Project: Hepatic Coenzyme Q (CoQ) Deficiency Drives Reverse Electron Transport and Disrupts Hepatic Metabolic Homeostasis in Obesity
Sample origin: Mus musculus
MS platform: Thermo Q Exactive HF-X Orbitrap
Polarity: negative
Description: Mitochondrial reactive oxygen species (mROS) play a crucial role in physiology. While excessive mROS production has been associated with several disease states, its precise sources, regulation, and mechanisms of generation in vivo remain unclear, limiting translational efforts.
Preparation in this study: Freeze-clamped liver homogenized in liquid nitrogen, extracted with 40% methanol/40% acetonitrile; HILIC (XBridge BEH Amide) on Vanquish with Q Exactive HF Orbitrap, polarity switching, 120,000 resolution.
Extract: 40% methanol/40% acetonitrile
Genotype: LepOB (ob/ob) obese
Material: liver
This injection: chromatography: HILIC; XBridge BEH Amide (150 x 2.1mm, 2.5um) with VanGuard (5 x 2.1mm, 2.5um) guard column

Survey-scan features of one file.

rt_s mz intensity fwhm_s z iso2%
160 132.900 1.0e5 14 - -
160 137.892 7.9e4 15 - -
160 132.896 6.6e4 11 - -
160 326.760 6.2e4 10 - -
160 438.657 4.8e4 7 - -
160 186.859 4.4e4 6 - -
160 201.802 3.7e4 7 - -
160 324.763 3.6e4 10 - -
160 384.718 3.5e4 10 - -
160 132.924 3.1e4 15 - -
160 296.617 2.8e4 7 - -
160 245.007 2.6e4 24 - -
160 193.962 2.5e4 16 - -
160 444.674 2.1e4 7 - -
160 138.890 1.7e4 16 - -
161 154.881 7.4e4 11 - -
161 378.701 4.5e4 8 - -
161 132.784 4.4e4 14 - -
161 170.829 3.1e4 7 - -
161 214.836 2.0e4 7 - -
163 170.911 1.8e5 14 - -
163 245.012 1.7e5 7 - -
163 210.932 1.0e5 7 - -
163 134.884 7.5e4 8 - -
163 254.770 5.3e4 6 - -
163 286.912 5.1e4 7 - -
163 163.908 3.2e4 28 - -
163 198.935 3.1e4 6 - -
163 172.908 3.0e4 13 - -
163 108.902 2.6e4 8 - -
163 110.899 2.5e4 12 - -
163 226.933 2.2e4 24 - -
163 142.967 2.2e4 24 - -
163 154.934 1.9e4 8 - -
165 168.832 1.9e5 8 - -
165 259.023 1.8e5 10 - -
165 206.822 1.7e5 8 - -
165 320.743 1.4e5 8 - -
165 160.842 1.3e5 13 - -
165 322.740 1.2e5 8 - -
165 266.778 1.0e5 8 - -
165 227.794 9.7e4 32 - -
165 256.767 7.9e4 6 - -
165 318.745 7.5e4 8 - -
165 272.795 7.0e4 11 - -
165 314.726 6.9e4 6 - -
165 258.764 6.3e4 6 - -
165 241.012 6.0e4 10 - -
165 159.845 5.3e4 8 - -
165 142.973 5.0e4 6 - -
165 161.842 5.0e4 8 - -
165 208.819 4.7e4 8 - -
165 261.020 4.6e4 10 - -
165 142.968 2.0e4 23 - -
165 222.081 2.0e4 18 - -
165 253.217 1.9e4 22 - -
165 161.009 1.7e4 28 - -
165 243.009 1.7e4 18 - -
166 177.040 1.5e5 5 - -
166 210.842 1.5e5 11 - -
166 213.017 1.3e5 5 - -
166 124.988 9.2e4 7 - -
166 153.869 7.2e4 13 - -
166 212.839 6.4e4 11 - -
166 328.757 5.7e4 10 - -
166 144.067 4.9e4 5 - -
166 380.698 4.8e4 7 - -
166 155.866 4.6e4 13 - -
166 173.005 4.5e4 8 - -
166 215.014 4.4e4 5 - -
166 226.873 3.8e4 13 - -
166 382.696 3.6e4 7 - -
166 244.023 3.6e4 13 - -
166 330.754 2.6e4 8 - -
166 214.833 2.4e4 33 - -
166 124.905 2.1e4 13 - -
167 199.805 1.3e5 5 - -
167 128.901 1.2e5 7 - -
167 244.818 5.0e4 14 - -
167 175.826 4.2e4 5 - -
167 130.957 4.2e4 15 - -
167 152.002 3.7e4 7 - -
167 228.870 3.7e4 14 - -
167 134.809 3.3e4 19 - -
167 119.947 3.1e4 24 - -
167 132.812 2.7e4 38 - -
169 132.896 6.1e4 8 - -
169 232.951 2.3e4 8 - -
171 118.970 9.8e4 27 - -
171 222.937 2.4e4 12 - -
173 157.872 9.8e4 19 - -
173 314.954 2.0e4 5 - -
174 76.970 6.9e4 7 - -
174 194.906 6.6e4 11 - -
174 159.870 4.9e4 21 - -
174 482.101 3.6e4 7 - -
174 180.942 3.6e4 10 - -
174 556.091 2.9e4 5 - -
174 79.957 2.6e4 7 - -
174 216.944 2.2e4 72 - -
174 140.956 1.9e4 24 - -
174 106.981 1.8e4 7 - -
174 135.030 1.7e4 17 - -
175 121.030 1.8e5 20 - -
175 101.024 1.5e5 9 - -
175 480.104 1.4e5 7 - -
175 112.988 1.3e5 28 - -
175 374.992 8.7e4 83 - -
175 315.026 8.6e4 6 - -
175 71.014 7.5e4 14 - -
175 214.996 5.6e4 8 - -
175 204.971 5.3e4 8 - -
175 193.013 4.1e4 4 - -
175 182.921 3.5e4 8 - -
175 419.011 2.5e4 5 - -
175 501.322 2.2e4 12 - -
175 202.029 2.1e4 33 - -
175 180.813 2.1e4 20 - -
175 255.012 1.6e4 16 - -
175 191.039 1.5e4 18 - -
176 254.015 1.4e5 32 - -
176 321.043 1.2e5 5 - -
176 233.030 1.0e5 21 - -
176 85.030 9.5e4 24 - -
176 300.040 7.9e4 7 - -
176 397.029 6.6e4 6 - -
176 261.022 6.3e4 5 - -
176 158.034 6.0e4 5 - -
176 254.935 5.9e4 6 - -
176 337.008 4.9e4 5 - -
176 105.955 4.5e4 10 - -
176 300.010 4.4e4 44 - -
176 194.046 4.2e4 5 - -
176 140.925 3.4e4 9 - -
176 134.922 3.2e4 36 - -
176 253.031 3.0e4 14 - -
176 182.940 2.9e4 73 - -
176 217.061 2.8e4 17 - -
176 303.146 2.7e4 9 - -
176 141.078 2.7e4 20 - -
176 343.868 2.6e4 5 - -
176 140.010 2.5e4 6 - -
176 179.019 2.4e4 5 - -
176 206.943 2.4e4 23 - -
176 256.933 2.4e4 6 - -
176 284.983 2.0e4 5 - -
176 216.828 1.9e4 14 - -
176 134.848 1.5e4 9 - -
178 134.951 3.6e4 7 - -
178 132.952 3.2e4 7 - -
178 181.917 2.7e4 13 - -
179 290.945 7.4e4 25 - -
179 132.896 5.0e4 20 - -
179 100.023 2.2e4 8 - -
180 99.009 1.2e5 5 - -
180 76.970 1.1e5 9 - -
180 158.909 9.1e4 17 - -
180 176.817 5.3e4 87 - -
180 362.960 5.0e4 28 - -
180 236.005 4.6e4 38 - -
180 486.974 4.3e4 30 - -
180 138.020 1.9e4 82 - -
180 236.992 1.9e4 84 - -
180 124.988 1.6e4 12 - -
181 421.002 5.5e4 33 - -
181 280.957 4.2e4 33 - -
181 216.981 3.7e4 8 - -
181 444.963 2.6e4 28 - -
181 224.024 2.5e4 39 - -
181 118.927 1.6e4 31 - -
181 336.964 1.6e4 7 - -
181 198.966 1.6e4 26 - -
183 276.036 2.9e4 36 - -
183 259.013 2.3e4 8 - -
183 304.918 2.1e4 26 - -
183 90.971 2.0e4 28 - -
183 142.012 1.6e4 24 - -
184 103.957 1.3e5 16 - -
184 160.908 9.7e4 38 - -
184 180.943 5.8e4 34 - -
184 132.841 3.8e4 13 - -
184 180.840 2.1e4 13 - -
184 325.108 2.0e4 8 - -
184 414.096 1.9e4 7 - -
184 134.923 1.7e4 24 - -
184 157.916 1.6e4 33 - -
186 286.974 5.9e4 32 - -
186 438.946 1.7e4 19 - -
186 198.954 1.6e4 27 - -
186 294.904 1.5e4 33 - -
187 178.841 1.9e4 32 - -
187 256.809 1.8e4 26 - -
187 120.017 1.6e4 34 - -
188 144.976 2.5e4 19 - -
188 182.013 1.7e4 12 - -
190 103.957 1.4e5 10 - -
190 76.970 1.3e5 11 - -
190 322.967 7.5e4 31 - -
190 95.980 5.2e4 36 - -
190 141.047 5.0e4 8 - -
190 178.843 4.2e4 18 - -
190 176.844 3.4e4 23 - -
190 349.202 2.2e4 11 - -
190 254.811 2.1e4 26 - -
191 249.841 2.0e5 35 - -
191 82.030 9.1e4 45 - -
191 181.917 5.2e4 14 - -
191 180.840 2.4e4 22 - -
191 258.026 2.1e4 27 - -
191 246.848 1.8e4 38 - -
191 140.957 1.7e4 8 - -
193 180.924 1.5e5 25 - -
193 456.995 3.2e4 36 - -
193 352.946 2.9e4 36 - -
193 253.773 1.8e4 73 - -
193 134.973 1.7e4 26 - -
193 143.991 1.6e4 28 - -
194 138.965 4.4e4 27 - -
194 368.977 3.1e4 35 - -
194 252.970 2.8e4 41 - -
194 180.813 2.2e4 20 - -
194 203.853 2.0e4 33 - -
194 276.714 1.7e4 16 - -
195 140.986 5.6e4 22 - -
195 162.042 3.3e4 8 - -
195 258.987 2.1e4 36 - -
195 175.996 2.1e4 36 - -
195 336.776 1.8e4 28 - -
196 111.009 6.1e4 31 - -
198 142.999 2.0e5 16 - -
198 267.074 7.4e4 7 - -
198 92.977 3.8e4 81 - -
198 416.976 2.6e4 40 - -
198 398.954 1.9e4 23 - -
198 255.770 1.9e4 27 - -
199 76.970 1.3e5 12 - -
199 138.965 4.9e4 57 - -
199 100.986 3.1e4 28 - -
201 256.996 1.6e5 38 - -
201 180.924 1.5e5 12 - -
201 246.981 1.3e5 33 - -
201 338.999 1.1e5 36 - -
201 204.971 1.1e5 30 - -
201 136.967 1.1e5 85 - -
201 238.757 7.7e4 32 - -
201 328.984 6.7e4 31 - -
201 181.917 6.5e4 14 - -
201 404.971 5.7e4 29 - -
201 263.013 5.5e4 36 - -
201 116.918 5.2e4 36 - -
201 345.016 5.1e4 31 - -
201 141.048 5.1e4 9 - -
201 117.929 4.8e4 94 - -
201 270.942 4.8e4 31 - -
201 182.922 4.7e4 15 - -
201 463.012 4.6e4 81 - -
201 240.964 4.5e4 36 - -
201 140.987 4.4e4 16 - -
201 98.907 3.9e4 26 - -
201 140.925 3.6e4 12 - -
201 216.924 3.5e4 24 - -
201 134.895 3.4e4 16 - -
201 132.896 3.2e4 23 - -
201 143.916 3.0e4 23 - -
201 414.985 2.9e4 32 - -
201 162.960 2.8e4 39 - -
201 386.921 2.1e4 29 - -
201 217.062 2.0e4 37 - -
201 192.879 2.0e4 18 - -
201 216.946 2.0e4 32 - -
201 248.848 1.8e4 22 - -
201 334.658 1.7e4 25 - -
201 352.929 1.6e4 24 - -
201 356.955 1.6e4 26 - -
201 218.922 1.5e4 27 - -
202 141.108 3.6e4 24 - -
202 332.982 3.0e4 39 - -
202 217.178 1.7e4 18 - -
202 216.827 1.6e4 18 - -
202 100.905 1.5e4 41 - -
202 434.949 1.5e4 26 - -
203 133.051 1.5e4 26 - -
204 428.112 4.7e4 8 - -
204 89.038 2.6e4 11 - -
204 188.093 1.7e4 7 - -
206 129.019 1.2e5 32 - -
206 88.993 2.1e4 4 - -
206 302.999 1.6e4 34 - -
208 211.020 1.1e5 11 - -
208 173.009 1.0e5 22 - -
208 171.947 9.8e4 12 - -
208 411.020 8.2e4 11 - -
208 174.002 5.8e4 11 - -
208 281.052 3.6e4 10 - -
208 288.817 3.5e4 11 - -
208 293.023 3.2e4 11 - -
208 262.990 2.9e4 12 - -
208 139.916 2.8e4 19 - -
208 233.002 2.7e4 11 - -
208 236.977 2.1e4 11 - -
208 434.981 2.0e4 14 - -
208 374.960 1.9e4 10 - -
208 516.984 1.9e4 10 - -
208 308.988 1.9e4 12 - -
208 263.041 1.7e4 10 - -
208 140.957 1.6e4 15 - -
208 380.977 1.6e4 11 - -
209 240.978 1.8e5 8 - -
209 129.017 1.6e5 12 - -
209 177.957 1.5e5 10 - -
209 329.017 1.5e5 11 - -
209 210.967 1.3e5 11 - -
209 279.851 1.1e5 11 - -
209 145.051 9.8e4 8 - -
209 299.900 9.7e4 11 - -
209 329.911 9.5e4 8 - -
209 253.031 9.3e4 11 - -
209 87.009 8.8e4 12 - -
209 242.976 8.2e4 8 - -
209 179.955 7.5e4 8 - -
209 146.983 7.2e4 10 - -
209 301.898 7.1e4 11 - -
209 359.027 7.1e4 8 - -
209 243.968 6.7e4 7 - -
209 335.034 5.5e4 10 - -
209 286.819 4.9e4 11 - -
209 350.999 4.9e4 14 - -
209 283.041 4.9e4 8 - -
209 441.030 4.1e4 7 - -
209 275.013 4.1e4 11 - -
209 276.992 3.6e4 11 - -
209 389.038 3.6e4 5 - -
209 493.023 3.3e4 10 - -
209 205.003 3.3e4 11 - -
209 193.010 3.2e4 12 - -
209 211.928 3.1e4 10 - -
209 417.037 3.0e4 10 - -
209 523.033 2.8e4 8 - -
209 433.002 2.8e4 11 - -
209 186.046 2.6e4 7 - -
209 234.981 2.5e4 8 - -
209 303.896 2.3e4 8 - -
209 358.995 2.2e4 14 - -
209 289.871 2.2e4 9 - -
209 395.055 2.1e4 5 - -
209 144.982 1.7e4 10 - -
209 142.933 1.7e4 10 - -
209 231.036 1.7e4 7 - -
209 298.974 1.6e4 12 - -
210 215.054 1.1e5 10 - -
210 221.012 1.0e5 7 - -
210 277.024 8.7e4 8 - -
210 331.909 8.1e4 8 - -
210 241.031 7.5e4 8 - -
210 209.929 7.5e4 11 - -
210 280.068 3.5e4 8 - -
210 307.003 3.1e4 7 - -
210 202.937 2.9e4 10 - -
210 389.005 2.8e4 7 - -
210 179.056 2.5e4 5 - -
210 323.034 2.3e4 5 - -
210 471.041 2.3e4 7 - -
210 333.907 2.1e4 8 - -
211 268.996 5.0e4 11 - -
211 259.013 2.2e4 5 - -
211 185.012 2.0e4 12 - -
211 226.985 1.8e4 15 - -
211 148.991 1.7e4 8 - -
213 185.043 1.3e5 10 - -
213 200.939 7.3e4 10 - -
213 248.925 5.1e4 5 - -
213 284.821 3.5e4 12 - -
213 89.071 3.1e4 11 - -
213 357.016 2.6e4 12 - -
213 291.869 1.9e4 7 - -
213 148.980 1.8e4 14 - -
213 191.973 1.7e4 8 - -
214 181.917 4.5e4 9 - -
214 164.929 2.3e4 85 - -
215 141.079 2.1e4 54 - -
217 76.970 1.2e5 7 - -
219 180.943 4.3e4 16 - -
220 163.061 4.4e4 9 - -
220 223.082 4.2e4 9 - -
220 88.040 3.3e4 7 - -
221 121.030 1.5e5 44 - -
221 130.051 1.0e5 7 - -
221 116.973 7.3e4 42 - -
221 105.955 7.1e4 55 - -
221 181.917 5.8e4 7 - -
221 127.001 5.2e4 84 - -
221 182.922 5.2e4 23 - -
221 146.966 2.0e4 69 - -
221 210.932 1.5e4 44 - -
223 101.061 2.0e5 40 - -
223 76.970 1.4e5 5 - -
223 174.955 4.9e4 19 - -
223 135.929 3.1e4 46 - -
223 242.078 3.0e4 7 - -
223 140.956 2.7e4 48 - -
